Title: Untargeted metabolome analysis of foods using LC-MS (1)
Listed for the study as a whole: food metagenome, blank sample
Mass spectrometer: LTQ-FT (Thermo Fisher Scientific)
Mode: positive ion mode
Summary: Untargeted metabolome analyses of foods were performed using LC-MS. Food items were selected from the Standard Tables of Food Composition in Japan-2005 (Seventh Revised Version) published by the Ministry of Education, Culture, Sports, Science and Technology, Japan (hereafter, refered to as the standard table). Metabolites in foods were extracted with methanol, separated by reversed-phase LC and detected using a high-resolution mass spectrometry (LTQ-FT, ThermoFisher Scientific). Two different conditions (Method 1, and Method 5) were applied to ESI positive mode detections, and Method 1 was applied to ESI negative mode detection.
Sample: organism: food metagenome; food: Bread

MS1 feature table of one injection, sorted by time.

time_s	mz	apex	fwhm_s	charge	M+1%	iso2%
3558	964.821	1.8e4	168	-	-	-
3558	612.644	1.5e4	65	-	-	-
3558	422.256	1.4e4	37	-	-	-
3558	399.196	1.4e4	18	-	-	-
3558	706.368	1.4e4	14	-	-	-
3558	1077.562	1.2e4	13	-	-	-
3558	749.354	1.1e4	15	-	-	-
3558	516.972	1.1e4	94	-	-	-
3558	394.606	1.1e4	60	-	-	-
3558	610.564	7.9e3	70	-	-	-
3561	374.290	1.2e4	22	-	-	-
3564	1120.584	1.2e4	44	-	-	-
3570	367.331	4.8e4	21	1	20	-
3573	709.536	4.9e4	26	1	38	-
3573	838.559	8.9e3	29	-	-	-
3576	803.543	1.4e4	23	1	44	-
3576	748.638	1.1e4	49	-	-	-
3576	560.320	1.0e4	37	-	-	-
3576	839.554	8.2e3	26	-	-	-
3579	741.524	1.6e4	20	-	-	-
3579	785.529	1.5e4	16	1	65	-
3579	363.300	1.5e4	19	-	-	-
3579	771.553	1.2e4	19	-	-	-
3582	761.611	1.8e4	16	-	-	-
3582	412.246	7.9e3	13	-	-	-
3589	552.329	4.0e4	22	1	21	-
3589	397.306	2.8e4	19	-	-	-
3593	519.210	9.0e3	60	-	-	-
3596	613.826	1.3e4	26	-	-	-
3601	838.551	1.0e4	40	-	-	-
3601	1120.613	9.5e3	42	-	-	-
3604	318.300	3.4e4	20	-	-	-
3610	333.264	8.1e3	18	-	-	-
3619	347.305	2.7e4	19	1	15	-
3623	541.348	2.2e4	39	1	31	-
3623	545.289	9.8e3	19	-	-	-
3626	377.279	4.6e4	37	1	27	-
3626	302.065	9.8e3	20	-	-	-
3629	363.300	1.7e4	20	-	-	-
3632	554.345	5.7e4	21	1	33	-
